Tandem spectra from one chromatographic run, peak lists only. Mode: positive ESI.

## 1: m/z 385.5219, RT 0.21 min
84.960:13 140.915:5 158.927:36 176.938:24 186.921:24 194.948:20 196.950:4 204.887:7 204.932:17 214.916:53 216.952:8 222.900:8 222.944:19 232.928:72 234.959:12 240.910:11 250.938:100 251.943:7 258.918:8 268.950:11 376.878:4

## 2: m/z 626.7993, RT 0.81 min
101.071:18 120.082:20 129.065:15 129.102:13 141.065:10 147.076:10 158.092:8 166.086:51 169.060:11 186.087:39 203.115:7 216.099:14 235.107:9 239.150:12 240.099:10 240.134:10 253.118:34 257.159:9 297.115:8 304.124:7 327.129:12 329.169:7 340.151:7 351.168:7 384.680:9 393.203:7 401.711:7 450.199:9 472.248:12 511.263:8 529.274:7 529.382:10 541.015:8 623.031:32 624.033:100 625.036:14

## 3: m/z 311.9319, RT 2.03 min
72.083:5 84.081:39 110.073:8 129.101:100 130.083:7 130.104:6 141.102:5 147.109:8 157.095:5 183.149:5 216.135:17 217.134:5 222.121:7 237.158:4 244.163:19 245.168:7 249.158:5 256.168:6

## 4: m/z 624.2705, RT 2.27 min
136.075:20 157.096:4 177.087:5 185.091:9 274.139:34 477.989:4 540.005:10 622.029:100

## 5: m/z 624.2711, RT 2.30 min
136.075:31 157.096:6 177.086:9 185.092:13 274.139:50 275.143:6 540.006:11 622.029:100

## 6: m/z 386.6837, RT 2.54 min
70.065:11 110.070:5 112.086:6 115.084:7 119.048:9 123.042:9 129.100:7 136.075:95 137.077:7 138.065:5 147.042:7 157.096:8 165.053:18 182.081:9 185.093:11 209.102:14 227.113:100 228.115:12 244.139:64 245.142:7 275.146:4 379.208:28 380.209:6

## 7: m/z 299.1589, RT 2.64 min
70.065:5 84.044:5 103.053:17 112.086:8 120.080:100 121.083:9 157.107:7 166.085:5 185.102:4 287.148:19

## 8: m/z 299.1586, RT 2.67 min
70.065:5 84.044:4 103.053:17 112.086:7 120.079:100 121.082:8 157.107:6 166.085:4 228.100:4 287.148:17

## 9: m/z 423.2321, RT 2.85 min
119.051:5 132.104:6 136.078:100 137.081:9 147.046:7 181.100:23 197.132:8 202.090:5 242.154:17 243.138:11 292.134:4

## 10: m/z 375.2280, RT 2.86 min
70.067:9 84.082:6 86.098:11 95.062:5 103.056:11 112.088:17 113.073:4 115.088:12 120.083:100 121.086:10 129.104:19 136.077:18 140.084:4 142.089:5 175.121:7 183.152:4 185.106:8 187.110:11 195.080:5 196.148:5 197.133:4 211.158:11 225.175:16 245.133:4 253.170:9 254.129:6 272.140:7 287.155:36 288.160:6 289.166:8 304.182:12 320.872:12 321.161:5 321.207:6 329.217:6 375.230:5

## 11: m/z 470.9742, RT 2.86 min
86.098:4 119.051:7 120.083:20 129.104:24 132.103:8 136.078:100 137.081:7 143.083:8 147.046:9 166.089:7 169.136:19 181.100:18 191.088:5 197.132:11 203.142:7 239.154:10 240.138:11 268.172:9 292.134:8 399.268:9

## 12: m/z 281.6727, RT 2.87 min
69.072:5 70.067:12 86.098:84 87.101:7 91.055:5 103.056:17 107.050:5 112.088:16 115.088:6 119.051:6 120.082:100 121.086:11 136.078:11 157.110:5 166.089:10 185.107:5 211.157:7 225.177:6 253.169:5

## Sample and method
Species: Mus musculus
MS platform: impact
Method: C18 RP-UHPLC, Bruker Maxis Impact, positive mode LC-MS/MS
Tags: GNPS, Metabolomics, mus musculus
